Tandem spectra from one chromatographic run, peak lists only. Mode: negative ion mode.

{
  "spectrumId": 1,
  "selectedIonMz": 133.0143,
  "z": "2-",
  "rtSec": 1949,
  "x": [59.013,71.013,72.993,89.024,115.004,133.014],
  "relInt": [4,40,10,7,100,50]
}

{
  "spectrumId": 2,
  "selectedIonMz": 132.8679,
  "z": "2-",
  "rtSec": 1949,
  "x": [71.013,72.993,89.024,115.004,132.868],
  "relInt": [37,9,5,86,100]
}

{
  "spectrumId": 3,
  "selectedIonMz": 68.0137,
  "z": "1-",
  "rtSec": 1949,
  "x": [50.003,65.998,68.014],
  "relInt": [59,3,100]
}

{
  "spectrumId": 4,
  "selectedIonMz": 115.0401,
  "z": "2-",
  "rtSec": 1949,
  "x": [59.013,71.013,71.050,73.040,97.029,115.040],
  "relInt": [18,17,100,3,19,61]
}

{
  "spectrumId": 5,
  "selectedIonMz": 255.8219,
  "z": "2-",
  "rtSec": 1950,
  "x": [219.846],
  "relInt": [100]
}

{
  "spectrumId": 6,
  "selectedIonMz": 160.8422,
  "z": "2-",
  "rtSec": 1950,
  "x": [145.891,160.842],
  "relInt": [1,100]
}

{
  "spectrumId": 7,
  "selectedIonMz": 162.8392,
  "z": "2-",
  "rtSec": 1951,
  "x": [119.050,162.839],
  "relInt": [1,100]
}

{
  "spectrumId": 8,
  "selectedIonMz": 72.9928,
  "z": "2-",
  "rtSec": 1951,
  "x": [53.549,63.403,64.442,65.015,68.897,71.369,72.993],
  "relInt": [1,1,1,1,1,1,100]
}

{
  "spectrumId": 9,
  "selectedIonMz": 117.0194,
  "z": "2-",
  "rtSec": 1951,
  "x": [59.013,73.029,99.009,117.019],
  "relInt": [4,100,9,28]
}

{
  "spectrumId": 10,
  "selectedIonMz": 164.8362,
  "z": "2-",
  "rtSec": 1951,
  "x": [93.034,123.056,164.836],
  "relInt": [1,1,100]
}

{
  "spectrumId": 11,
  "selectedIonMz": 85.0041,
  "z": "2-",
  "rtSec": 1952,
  "x": [54.117,56.673,57.993,58.068,60.223,61.360,67.727,85.004,89.286,89.910],
  "relInt": [1,1,8,1,1,1,1,100,1,1]
}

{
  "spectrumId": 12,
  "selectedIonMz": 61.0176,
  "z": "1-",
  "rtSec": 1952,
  "x": [60.988,60.993,61.018],
  "relInt": [9,4,100]
}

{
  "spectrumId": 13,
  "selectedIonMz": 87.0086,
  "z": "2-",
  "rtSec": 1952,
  "x": [55.171,68.920,79.600,87.009,90.699,100.930],
  "relInt": [12,12,12,100,13,13]
}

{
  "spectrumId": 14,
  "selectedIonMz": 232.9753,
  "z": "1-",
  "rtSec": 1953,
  "x": [59.013,188.986],
  "relInt": [100,7]
}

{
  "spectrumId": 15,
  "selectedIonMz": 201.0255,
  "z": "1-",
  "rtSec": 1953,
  "x": [59.013,125.097,157.036,159.015,201.026],
  "relInt": [100,4,7,3,7]
}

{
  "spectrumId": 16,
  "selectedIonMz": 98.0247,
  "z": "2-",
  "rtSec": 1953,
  "x": [53.034,53.827,55.376,62.163,63.638,64.129,64.990,65.857,70.156,71.161,72.332,74.132,82.865,98.025],
  "relInt": [1,1,1,1,1,1,1,1,1,1,1,1,1,100]
}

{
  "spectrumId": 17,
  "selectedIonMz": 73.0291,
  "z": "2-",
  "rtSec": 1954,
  "x": [50.973,51.153,54.405,54.635,59.363,62.461,63.185,63.685,73.029,83.620],
  "relInt": [1,1,1,1,1,1,1,1,100,1]
}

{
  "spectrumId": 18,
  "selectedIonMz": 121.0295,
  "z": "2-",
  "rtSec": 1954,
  "x": [51.705,53.130,54.563,55.099,65.628,68.573,84.578,86.804,91.184,93.007,93.034,112.804,121.030],
  "relInt": [1,1,1,1,1,1,1,1,1,1,2,1,100]
}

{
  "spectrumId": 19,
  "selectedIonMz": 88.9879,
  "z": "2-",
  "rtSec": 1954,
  "x": [53.630,54.506,59.013,60.993,64.308,65.437,71.223,74.546,84.644,88.988],
  "relInt": [4,4,100,41,4,4,4,4,5,30]
}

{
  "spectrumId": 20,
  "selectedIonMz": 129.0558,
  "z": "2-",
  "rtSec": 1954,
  "x": [57.034,59.013,72.455,73.029,74.677,83.050,85.029,85.066,87.028,88.923,108.867,111.045,129.056,133.115],
  "relInt": [29,55,4,7,5,6,7,28,4,4,4,34,100,5]
}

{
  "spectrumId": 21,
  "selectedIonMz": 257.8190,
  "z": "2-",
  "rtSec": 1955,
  "x": [219.846,221.842],
  "relInt": [48,100]
}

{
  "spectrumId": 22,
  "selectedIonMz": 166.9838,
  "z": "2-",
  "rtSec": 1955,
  "x": [107.928,138.953,148.973,166.984,184.995],
  "relInt": [3,7,62,100,4]
}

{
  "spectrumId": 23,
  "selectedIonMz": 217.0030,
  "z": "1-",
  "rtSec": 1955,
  "x": [59.013,174.993,217.003],
  "relInt": [100,44,9]
}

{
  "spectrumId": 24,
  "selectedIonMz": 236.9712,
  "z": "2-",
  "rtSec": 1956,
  "x": [59.013,133.968,176.971,177.958,194.982],
  "relInt": [100,8,8,5,37]
}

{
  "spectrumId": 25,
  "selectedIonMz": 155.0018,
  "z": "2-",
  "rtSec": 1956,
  "x": [52.070,53.012,56.886,61.497,88.467,96.970,111.045,111.082,114.382,128.862,136.888,137.061,147.275,147.511],
  "relInt": [45,45,53,45,44,52,58,68,51,54,46,100,72,61]
}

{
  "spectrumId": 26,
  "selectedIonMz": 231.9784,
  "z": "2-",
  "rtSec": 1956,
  "x": [59.013,187.989],
  "relInt": [100,6]
}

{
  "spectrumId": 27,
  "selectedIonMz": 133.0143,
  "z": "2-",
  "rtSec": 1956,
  "x": [59.013,71.013,72.993,89.024,115.004,133.014],
  "relInt": [4,38,8,6,100,43]
}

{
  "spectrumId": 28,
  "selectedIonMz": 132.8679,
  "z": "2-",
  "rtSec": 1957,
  "x": [71.013,72.993,89.024,115.004,132.868],
  "relInt": [37,11,4,92,100]
}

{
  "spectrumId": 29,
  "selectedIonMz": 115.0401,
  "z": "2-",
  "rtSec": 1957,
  "x": [59.013,71.013,71.050,73.040,97.030,112.636,115.040],
  "relInt": [13,15,100,5,12,3,55]
}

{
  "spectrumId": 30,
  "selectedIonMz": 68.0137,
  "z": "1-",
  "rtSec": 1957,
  "x": [50.003,68.014],
  "relInt": [59,100]
}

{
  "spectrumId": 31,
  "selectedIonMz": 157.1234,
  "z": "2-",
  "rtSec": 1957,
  "x": [59.013,66.220,70.710,75.008,85.586,97.066,113.097,114.989,123.411,133.060,139.077,141.890,152.251,157.123],
  "relInt": [8,2,1,8,2,9,8,12,2,2,4,3,2,100]
}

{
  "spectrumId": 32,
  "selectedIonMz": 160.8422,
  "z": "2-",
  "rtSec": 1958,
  "x": [145.891,160.842],
  "relInt": [1,100]
}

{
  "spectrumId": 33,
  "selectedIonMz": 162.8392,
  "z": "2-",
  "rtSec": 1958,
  "x": [119.050,162.839],
  "relInt": [1,100]
}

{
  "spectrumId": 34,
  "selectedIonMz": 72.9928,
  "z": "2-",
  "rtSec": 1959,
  "x": [50.809,54.327,55.814,56.952,72.993,75.699,76.403,78.519,78.958,84.336,86.746],
  "relInt": [1,1,1,1,100,1,1,1,1,1,1]
}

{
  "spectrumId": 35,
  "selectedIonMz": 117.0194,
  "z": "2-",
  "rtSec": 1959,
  "x": [59.013,73.029,99.009,117.019],
  "relInt": [4,100,9,29]
}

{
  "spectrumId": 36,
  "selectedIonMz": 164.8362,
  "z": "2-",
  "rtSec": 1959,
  "x": [56.300,93.034,111.525,121.029,125.561,136.407,159.681,164.836],
  "relInt": [1,1,1,1,1,1,1,100]
}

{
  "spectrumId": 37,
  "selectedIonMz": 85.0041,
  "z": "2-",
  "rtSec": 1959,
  "x": [51.236,51.318,51.446,53.911,54.394,57.993,63.768,68.001,73.521,74.074,78.567,85.004,96.486,102.721],
  "relInt": [1,1,1,1,1,8,1,2,1,1,1,100,1,2]
}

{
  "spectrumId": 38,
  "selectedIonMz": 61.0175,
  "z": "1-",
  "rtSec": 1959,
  "x": [60.988,60.993,61.018],
  "relInt": [9,3,100]
}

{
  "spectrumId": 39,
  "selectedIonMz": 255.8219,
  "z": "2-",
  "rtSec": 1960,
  "x": [217.850,219.846],
  "relInt": [3,100]
}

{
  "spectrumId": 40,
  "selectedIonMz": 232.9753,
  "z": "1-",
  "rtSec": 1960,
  "x": [59.013,188.986],
  "relInt": [100,6]
}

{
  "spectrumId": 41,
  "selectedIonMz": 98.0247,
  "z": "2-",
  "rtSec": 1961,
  "x": [52.432,56.564,69.231,70.029,71.013,74.223,83.563,85.263,87.007,89.282,91.633,98.025,100.209,101.822],
  "relInt": [1,1,1,1,1,1,1,1,1,1,1,100,1,1]
}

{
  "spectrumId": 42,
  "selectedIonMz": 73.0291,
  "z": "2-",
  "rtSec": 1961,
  "x": [54.402,55.700,56.185,63.785,66.553,73.029,75.279],
  "relInt": [1,1,1,1,1,100,1]
}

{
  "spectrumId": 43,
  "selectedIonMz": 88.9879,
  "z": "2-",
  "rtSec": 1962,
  "x": [54.952,55.446,59.013,60.993,80.554,86.153,88.988,91.632,104.116],
  "relInt": [3,3,100,48,4,3,27,4,4]
}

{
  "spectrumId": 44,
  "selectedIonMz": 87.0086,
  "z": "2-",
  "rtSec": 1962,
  "x": [52.338,53.156,56.407,59.264,63.842,65.537,66.491,67.226,70.012,87.009,91.719,100.480,100.863],
  "relInt": [9,8,9,9,10,10,10,9,10,100,9,11,12]
}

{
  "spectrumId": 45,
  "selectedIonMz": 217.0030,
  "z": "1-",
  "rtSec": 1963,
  "x": [59.013,174.993,217.003],
  "relInt": [100,43,8]
}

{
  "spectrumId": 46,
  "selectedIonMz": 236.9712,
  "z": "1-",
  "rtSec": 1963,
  "x": [59.013,133.968,176.971,177.958,194.982],
  "relInt": [100,8,8,8,34]
}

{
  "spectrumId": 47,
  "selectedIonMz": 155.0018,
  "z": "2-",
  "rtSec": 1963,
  "x": [58.715,74.655,77.267,93.112,95.007,96.155,96.511,106.191,113.061,119.504,135.117,139.892,152.946,158.139],
  "relInt": [73,77,86,79,79,75,75,79,100,80,76,90,74,78]
}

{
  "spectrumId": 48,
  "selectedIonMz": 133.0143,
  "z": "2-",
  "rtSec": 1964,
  "x": [71.013,72.993,89.024,115.004,133.014],
  "relInt": [46,9,5,100,43]
}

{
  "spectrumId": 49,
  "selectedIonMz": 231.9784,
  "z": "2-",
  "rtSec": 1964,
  "x": [59.013,187.989],
  "relInt": [100,7]
}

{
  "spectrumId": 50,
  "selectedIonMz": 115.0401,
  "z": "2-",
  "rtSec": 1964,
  "x": [59.013,71.013,71.050,73.040,97.030,115.040,122.273,130.251],
  "relInt": [18,16,100,3,18,66,4,3]
}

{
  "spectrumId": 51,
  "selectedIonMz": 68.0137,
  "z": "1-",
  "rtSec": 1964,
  "x": [50.003,68.014],
  "relInt": [52,100]
}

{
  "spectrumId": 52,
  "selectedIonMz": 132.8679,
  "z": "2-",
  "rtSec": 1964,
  "x": [59.013,71.013,72.993,76.970,89.024,115.004,132.868],
  "relInt": [4,40,9,3,7,94,100]
}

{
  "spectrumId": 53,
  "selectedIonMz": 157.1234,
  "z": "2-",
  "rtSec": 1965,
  "x": [55.845,59.013,65.253,68.880,75.008,90.412,97.066,113.097,114.989,122.767,135.800,139.077,141.891,157.124],
  "relInt": [2,9,2,2,8,2,10,8,10,2,2,6,2,100]
}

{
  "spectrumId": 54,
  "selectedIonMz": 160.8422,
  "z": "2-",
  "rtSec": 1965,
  "x": [145.891,160.842],
  "relInt": [1,100]
}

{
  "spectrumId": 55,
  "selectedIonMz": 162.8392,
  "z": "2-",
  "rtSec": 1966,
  "x": [162.839,162.894],
  "relInt": [100,2]
}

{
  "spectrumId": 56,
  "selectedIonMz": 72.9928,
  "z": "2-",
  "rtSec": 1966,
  "x": [51.220,51.967,53.624,54.883,55.169,56.019,57.698,61.332,63.153,64.311,65.965,72.993,77.092],
  "relInt": [1,1,1,1,1,1,1,1,1,1,1,100,1]
}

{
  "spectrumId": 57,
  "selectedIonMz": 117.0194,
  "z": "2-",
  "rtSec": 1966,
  "x": [59.013,73.029,99.009,117.019],
  "relInt": [4,100,10,29]
}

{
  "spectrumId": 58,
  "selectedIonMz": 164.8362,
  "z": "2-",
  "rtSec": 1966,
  "x": [56.300,78.316,93.034,164.836],
  "relInt": [1,1,2,100]
}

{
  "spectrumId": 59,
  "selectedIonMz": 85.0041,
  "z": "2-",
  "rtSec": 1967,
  "x": [57.993,58.254,60.405,61.921,63.120,65.159,82.646,85.004,88.881,94.960],
  "relInt": [10,1,1,1,1,1,2,100,2,2]
}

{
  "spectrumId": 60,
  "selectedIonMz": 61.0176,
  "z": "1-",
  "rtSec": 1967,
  "x": [60.988,60.993,61.018],
  "relInt": [7,3,100]
}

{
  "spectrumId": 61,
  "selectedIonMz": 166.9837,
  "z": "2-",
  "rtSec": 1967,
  "x": [138.953,148.973,166.984,184.994],
  "relInt": [3,83,100,6]
}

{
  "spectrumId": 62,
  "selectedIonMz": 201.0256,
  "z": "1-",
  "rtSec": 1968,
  "x": [59.013,125.097,157.036,159.015,201.026],
  "relInt": [100,4,8,3,7]
}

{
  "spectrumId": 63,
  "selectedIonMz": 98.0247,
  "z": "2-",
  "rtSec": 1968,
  "x": [50.720,51.508,55.925,64.258,68.792,70.188,77.339,81.407,82.299,98.025,103.181,110.901,119.526],
  "relInt": [1,1,1,1,1,1,1,1,1,100,1,1,1]
}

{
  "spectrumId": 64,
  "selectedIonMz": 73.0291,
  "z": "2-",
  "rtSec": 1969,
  "x": [53.958,55.143,57.680,60.540,68.235,73.029,74.944],
  "relInt": [1,1,1,1,1,100,1]
}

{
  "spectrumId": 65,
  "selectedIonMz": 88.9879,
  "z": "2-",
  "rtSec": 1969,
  "x": [55.953,57.168,59.013,59.424,60.589,60.993,61.206,65.029,72.062,72.700,76.958,88.988,91.615,91.633],
  "relInt": [4,4,100,5,4,41,4,4,4,4,4,27,4,5]
}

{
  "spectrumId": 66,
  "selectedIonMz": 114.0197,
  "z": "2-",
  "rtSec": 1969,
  "x": [50.588,51.844,52.019,58.659,72.009,72.993,73.435,77.378,81.483,87.547,95.916,96.009,111.276,114.020],
  "relInt": [5,4,10,4,12,7,5,5,5,5,5,100,5,45]
}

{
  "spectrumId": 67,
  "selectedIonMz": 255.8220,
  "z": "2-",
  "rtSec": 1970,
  "x": [219.846],
  "relInt": [100]
}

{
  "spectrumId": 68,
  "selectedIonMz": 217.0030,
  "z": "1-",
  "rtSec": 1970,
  "x": [59.013,174.993,217.003],
  "relInt": [100,43,9]
}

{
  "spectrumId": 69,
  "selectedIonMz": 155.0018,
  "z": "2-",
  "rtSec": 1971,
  "x": [65.751,85.431,92.405,95.050,96.970,102.516,105.246,110.862,111.082,111.774,113.061,114.774,136.137,172.958],
  "relInt": [41,43,43,48,46,41,43,43,63,44,43,57,43,100]
}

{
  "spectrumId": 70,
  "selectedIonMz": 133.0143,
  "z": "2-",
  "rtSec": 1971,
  "x": [59.013,71.013,72.993,89.024,115.004,133.014],
  "relInt": [5,41,12,9,100,44]
}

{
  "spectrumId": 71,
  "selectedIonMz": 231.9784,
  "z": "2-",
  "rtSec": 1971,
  "x": [59.013,187.989],
  "relInt": [100,10]
}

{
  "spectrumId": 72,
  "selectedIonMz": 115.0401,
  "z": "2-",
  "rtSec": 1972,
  "x": [59.013,71.013,71.050,97.029,115.040],
  "relInt": [17,13,100,17,51]
}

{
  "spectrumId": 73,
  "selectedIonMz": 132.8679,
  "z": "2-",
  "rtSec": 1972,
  "x": [71.013,72.993,89.024,115.004,132.868],
  "relInt": [36,10,8,98,100]
}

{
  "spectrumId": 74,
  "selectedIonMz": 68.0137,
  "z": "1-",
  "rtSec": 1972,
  "x": [50.003,65.998,68.014],
  "relInt": [53,2,100]
}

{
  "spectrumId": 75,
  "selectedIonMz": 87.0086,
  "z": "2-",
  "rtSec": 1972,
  "x": [50.292,59.060,69.948,78.225,79.027,87.009,89.288,91.554],
  "relInt": [13,13,13,14,14,100,13,12]
}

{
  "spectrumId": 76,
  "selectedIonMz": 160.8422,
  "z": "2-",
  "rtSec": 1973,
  "x": [145.891,160.842],
  "relInt": [1,100]
}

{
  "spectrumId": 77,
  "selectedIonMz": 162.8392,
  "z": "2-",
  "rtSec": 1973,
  "x": [119.050,162.839],
  "relInt": [1,100]
}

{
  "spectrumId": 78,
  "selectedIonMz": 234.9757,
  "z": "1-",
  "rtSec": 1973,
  "x": [59.013,131.973,175.963],
  "relInt": [100,9,7]
}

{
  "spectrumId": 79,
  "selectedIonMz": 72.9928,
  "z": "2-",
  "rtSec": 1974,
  "x": [59.013,60.823,65.648,66.416,70.400,71.433,72.993,78.705,80.833],
  "relInt": [1,1,1,1,1,1,100,1,1]
}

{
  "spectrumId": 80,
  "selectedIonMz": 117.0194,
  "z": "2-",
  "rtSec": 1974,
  "x": [73.029,99.009,117.019],
  "relInt": [100,10,25]
}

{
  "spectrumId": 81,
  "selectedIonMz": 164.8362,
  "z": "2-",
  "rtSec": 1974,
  "x": [67.249,132.600,164.836],
  "relInt": [1,1,100]
}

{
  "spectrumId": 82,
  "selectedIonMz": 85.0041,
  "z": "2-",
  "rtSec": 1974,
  "x": [53.501,54.022,57.993,62.655,68.424,70.432,85.004,86.828,102.491,103.873],
  "relInt": [1,2,3,2,1,1,100,2,1,2]
}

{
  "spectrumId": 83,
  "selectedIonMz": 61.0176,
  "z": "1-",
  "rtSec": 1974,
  "x": [60.988,60.993,61.018],
  "relInt": [7,3,100]
}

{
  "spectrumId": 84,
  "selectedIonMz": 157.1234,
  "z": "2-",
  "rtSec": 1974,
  "x": [59.013,75.008,76.797,97.066,103.609,113.061,113.097,114.989,139.077,145.924,148.656,157.123,171.133,171.532],
  "relInt": [8,8,2,7,1,3,4,8,6,1,2,100,1,1]
}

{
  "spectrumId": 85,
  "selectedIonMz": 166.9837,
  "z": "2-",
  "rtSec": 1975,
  "x": [138.953,148.973,166.984],
  "relInt": [3,79,100]
}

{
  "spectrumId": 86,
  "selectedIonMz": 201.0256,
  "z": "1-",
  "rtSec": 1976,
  "x": [59.013,125.097,157.036,159.015,201.026],
  "relInt": [100,4,9,3,8]
}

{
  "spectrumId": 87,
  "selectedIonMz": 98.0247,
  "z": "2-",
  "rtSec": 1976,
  "x": [70.029,71.571,81.453,98.025,105.119,115.165],
  "relInt": [1,1,1,100,1,1]
}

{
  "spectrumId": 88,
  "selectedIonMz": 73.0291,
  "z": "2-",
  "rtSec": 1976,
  "x": [50.163,51.162,51.815,53.538,53.984,55.433,57.471,60.714,73.029],
  "relInt": [1,1,1,1,1,1,1,1,100]
}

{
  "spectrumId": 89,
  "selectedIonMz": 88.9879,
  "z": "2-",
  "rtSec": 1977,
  "x": [57.482,59.013,60.916,60.993,65.235,65.421,72.536,72.696,78.366,88.988,91.633,103.325,103.354,105.307],
  "relInt": [5,100,5,51,4,5,5,5,4,32,6,5,5,4]
}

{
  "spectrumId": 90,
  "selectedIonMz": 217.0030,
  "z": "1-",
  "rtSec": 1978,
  "x": [59.013,174.993,217.003],
  "relInt": [100,43,8]
}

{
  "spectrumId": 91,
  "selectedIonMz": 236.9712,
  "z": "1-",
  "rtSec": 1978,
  "x": [59.013,133.968,176.971,177.958,194.982],
  "relInt": [100,10,7,4,39]
}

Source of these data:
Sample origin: Mus musculus
MS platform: Thermo Exactive Plus Orbitrap
This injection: method: HILIC, negative mode; time: 9 h; material: bone marrow-derived macrophages; treatment: cystine starvation plus LPS; genotype: wild type; chromatography: HILIC; XBridge BEH Amide (150 x 2.1mm, 2.5um)
Dataset: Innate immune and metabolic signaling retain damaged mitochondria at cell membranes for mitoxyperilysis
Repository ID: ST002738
